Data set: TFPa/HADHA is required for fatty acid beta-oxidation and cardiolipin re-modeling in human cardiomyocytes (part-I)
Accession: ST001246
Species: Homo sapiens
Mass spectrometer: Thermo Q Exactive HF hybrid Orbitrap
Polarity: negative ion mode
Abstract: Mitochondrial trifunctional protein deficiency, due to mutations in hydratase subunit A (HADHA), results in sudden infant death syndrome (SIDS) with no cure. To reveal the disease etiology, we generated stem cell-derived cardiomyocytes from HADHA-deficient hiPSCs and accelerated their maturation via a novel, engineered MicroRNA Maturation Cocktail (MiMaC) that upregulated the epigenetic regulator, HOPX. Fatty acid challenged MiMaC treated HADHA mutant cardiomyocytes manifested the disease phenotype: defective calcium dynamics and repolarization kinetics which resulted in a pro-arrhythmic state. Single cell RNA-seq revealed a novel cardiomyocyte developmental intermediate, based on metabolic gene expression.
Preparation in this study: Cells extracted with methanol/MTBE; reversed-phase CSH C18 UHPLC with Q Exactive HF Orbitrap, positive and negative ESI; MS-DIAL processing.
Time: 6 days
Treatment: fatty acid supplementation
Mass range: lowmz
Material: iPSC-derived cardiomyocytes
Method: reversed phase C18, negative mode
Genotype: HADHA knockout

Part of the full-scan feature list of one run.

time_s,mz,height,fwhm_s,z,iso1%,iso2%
25,212.021,6.2e5,4,-,-,-
25,324.179,2.2e5,2,-,-,-
26,186.038,3.7e5,3,-,-,-
26,198.113,2.7e5,4,-,-,-
26,460.249,2.1e5,3,-,-,-
26,130.943,9.2e5,2,-,-,-
26,115.919,6.4e5,5,-,-,-
26,213.049,3.9e5,4,-,-,-
26,101.933,3.3e5,4,-,-,-
26,258.080,2.3e5,2,-,-,-
26,136.050,2.0e5,3,-,-,-
26,255.010,1.9e5,3,-,-,-
26,181.009,1.9e5,3,-,-,-
26,131.045,1.7e5,3,-,-,-
26,263.013,1.3e5,2,-,-,-
26,215.064,1.3e5,4,-,-,-
27,203.082,8.1e5,4,-,-,-
27,259.098,6.3e5,3,-,-,-
27,174.055,5.9e5,2,-,-,-
27,214.051,3.8e5,2,-,-,-
27,233.002,3.4e5,3,-,-,-
27,232.059,3.0e5,2,-,-,-
27,118.003,2.2e5,25,-,-,-
27,146.024,2.1e5,3,-,-,-
27,319.133,1.6e5,3,-,-,-
27,203.057,1.5e5,3,-,-,-
27,172.040,1.4e5,3,-,-,-
27,110.035,1.3e5,4,-,-,-
27,159.055,3.1e5,3,-,-,-
27,365.139,3.0e5,4,-,-,-
27,123.044,2.6e5,3,-,-,-
27,135.044,1.9e5,4,-,-,-
27,128.958,1.6e5,3,-,-,-
27,289.087,1.6e5,2,-,-,-
27,151.039,1.6e5,6,-,-,-
27,144.019,1.5e5,5,-,-,-
27,199.133,1.4e5,2,-,-,-
27,133.051,1.3e5,13,-,-,-
28,163.033,8.2e5,3,-,-,-
28,131.060,3.1e5,2,-,-,-
28,262.976,2.3e5,4,-,-,-
28,197.071,1.5e5,3,-,-,-
28,123.019,1.4e5,3,-,-,-
28,229.087,8.2e5,4,1,15,-
28,164.046,5.9e5,7,-,-,-
28,120.055,4.9e5,31,-,-,-
28,374.255,4.5e5,2,-,-,-
28,122.035,3.5e5,12,-,-,-
28,390.250,3.4e5,3,-,-,-
28,388.234,3.4e5,3,-,-,-
28,157.051,2.8e5,10,-,-,-
28,335.129,2.8e5,3,-,-,-
28,144.044,2.7e5,3,-,-,-
28,201.124,1.5e5,3,-,-,-
28,404.266,1.5e5,4,-,-,-
29,212.065,9.2e5,34,-,-,-
29,376.216,5.5e5,2,-,-,-
29,138.019,4.7e5,2,-,-,-
29,372.239,4.5e5,2,-,-,-
29,129.975,3.3e5,4,-,-,-
29,270.208,2.0e5,2,-,-,-
29,263.083,2.0e5,2,-,-,-
29,402.250,1.7e5,3,-,-,-
29,115.029,1.3e5,9,-,-,-
29,212.051,1.3e5,3,-,-,-
29,160.051,1.2e5,3,-,-,-
29,362.211,1.7e5,2,-,-,-
29,169.086,1.5e5,2,-,-,-
30,166.978,2.9e5,2,-,-,-
30,254.912,1.7e5,2,-,-,-
30,150.001,3.4e5,2,-,-,-
30,199.076,1.7e5,3,-,-,-
30,239.129,7.0e5,2,-,-,-
30,250.048,1.9e5,2,-,-,-
30,212.097,1.6e5,2,-,-,-
31,212.134,5.8e5,9,1,12,-
31,143.107,3.1e5,3,-,-,-
31,160.934,2.7e5,5,-,-,-
31,152.034,1.2e5,3,-,-,-
31,194.905,1.6e5,6,-,-,-
31,405.225,1.4e5,4,-,-,-
32,365.118,1.8e5,3,-,-,-
32,368.245,1.6e5,2,-,-,-
32,266.989,1.2e5,2,-,-,-
32,402.261,4.1e5,2,-,-,-
32,375.241,2.6e5,2,-,-,-
32,143.990,2.0e5,8,-,-,-
33,390.286,2.3e5,4,-,-,-
33,366.242,1.6e5,4,-,-,-
33,255.153,1.4e5,2,-,-,-
33,322.202,4.0e5,2,-,-,-
33,185.111,2.9e5,3,-,-,-
33,385.198,1.4e5,2,-,-,-
33,394.263,1.3e5,5,-,-,-
34,372.276,7.0e5,7,1,31,-
34,143.915,6.8e5,4,-,-,-
34,358.260,2.5e5,7,1,12,-
34,348.231,2.4e5,3,-,-,-
34,389.274,1.5e5,4,-,-,-
34,289.087,1.5e5,2,-,-,-
34,241.180,1.4e5,4,-,-,-
34,312.255,1.4e5,2,-,-,-
34,358.179,1.2e5,2,-,-,-
34,381.228,4.5e5,3,1,21,-
34,367.213,2.0e5,3,-,-,-
34,321.207,1.4e5,4,-,-,-
35,118.040,5.0e5,11,1,6,-
35,374.255,2.1e5,4,-,-,-
35,388.271,7.5e5,4,-,-,-
35,273.092,4.3e5,3,1,22,-
35,364.226,3.7e5,4,1,20,33
35,119.946,3.3e5,5,-,-,-
35,391.245,3.0e5,3,-,-,-
35,346.215,2.5e5,4,1,23,42
35,373.234,2.1e5,3,-,-,-
35,310.239,1.6e5,5,-,-,-
35,118.923,1.2e5,11,-,-,-
35,380.221,1.7e5,2,-,-,-
35,173.104,1.5e5,8,-,-,-
36,267.197,2.4e5,3,-,-,-
36,404.265,2.2e5,3,-,-,-
36,362.211,1.7e5,3,-,-,-
36,212.131,7.5e5,17,-,-,-
36,297.153,6.7e5,3,1,15,-
36,386.255,6.3e5,4,1,23,-
36,356.244,4.5e5,4,-,-,-
36,239.059,4.3e5,2,-,-,-
36,117.927,3.6e5,6,-,-,-
36,372.239,2.5e5,3,-,-,-
36,493.183,2.0e5,4,-,-,-
37,199.170,1.7e5,2,-,-,-
37,212.015,6.5e5,5,-,-,-
37,141.000,5.4e5,40,-,-,-
37,315.254,2.9e5,2,-,-,-
37,809.518,1.6e5,2,-,-,-
38,217.002,1.0e6,160,-,-,-
38,492.181,5.8e5,4,-,-,-
38,108.569,5.7e5,2,-,-,-
38,105.062,5.6e5,2,-,-,-
38,289.179,5.3e5,2,-,-,-
38,358.213,4.5e5,2,-,-,-
38,117.927,4.2e5,4,-,-,-
38,459.261,3.7e5,3,-,-,-
38,108.817,3.2e5,2,-,-,-
38,105.065,3.1e5,2,-,-,-
38,102.555,2.7e5,3,-,-,-
38,246.981,2.7e5,5,-,-,-
38,324.218,1.3e5,4,-,-,-
38,102.557,1.3e5,3,-,-,-
38,448.245,1.3e5,3,-,-,-
38,534.228,1.0e6,4,1,34,9
38,202.987,3.4e5,88,-,-,-
38,116.024,3.1e5,97,-,-,-
39,134.893,8.4e5,8,-,-,-
39,159.975,3.4e5,10,-,-,-
39,114.933,1.7e5,6,-,-,-
39,171.138,7.6e5,3,-,-,-
39,136.891,2.3e5,5,-,-,-
39,212.059,3.7e5,10,-,-,-
39,365.118,1.7e5,3,-,-,-
39,156.980,1.4e5,11,-,-,-
40,368.245,1.7e5,5,-,-,-
40,212.020,7.3e5,8,1,10,-
41,143.915,7.7e5,6,-,-,-
41,619.290,2.1e5,1,-,-,-
41,162.838,1.7e5,5,-,-,-
41,393.172,1.4e5,2,-,-,-
41,293.212,3.6e5,2,-,-,-
41,428.302,3.2e5,2,-,-,-
41,496.328,2.9e5,2,-,-,-
42,400.209,2.7e5,2,-,-,-
42,156.056,1.8e5,96,-,-,-
42,350.247,9.9e5,2,1,16,-
42,360.276,6.4e5,2,1,21,-
42,458.313,5.8e5,2,-,-,-
42,397.234,2.8e5,3,-,-,-
42,314.270,2.1e5,3,-,-,-
42,373.190,1.4e5,2,-,-,-
42,448.283,1.3e5,3,-,-,-
42,351.216,1.3e5,2,-,-,-
43,299.180,1.0e6,1,-,-,-
43,390.286,3.3e5,2,-,-,-
43,366.242,3.0e5,2,-,-,-
43,404.240,2.4e5,2,-,-,-
43,377.221,2.2e5,3,-,-,-
43,170.118,1.7e5,2,-,-,-
43,401.266,1.6e5,2,-,-,-
43,212.052,1.4e5,12,-,-,-
43,376.271,1.4e5,2,-,-,-
43,197.097,7.8e5,1,-,-,-
43,358.260,6.6e5,2,-,-,-
43,348.231,5.2e5,2,-,-,-
43,388.271,4.3e5,3,-,-,-
43,132.056,3.6e5,65,-,-,-
43,308.223,3.0e5,2,-,-,-
43,312.255,2.2e5,2,-,-,-
43,364.227,2.1e5,2,-,-,-
43,330.265,1.9e5,1,-,-,-
44,293.179,9.3e5,1,-,-,-
44,185.154,7.1e5,2,-,-,-
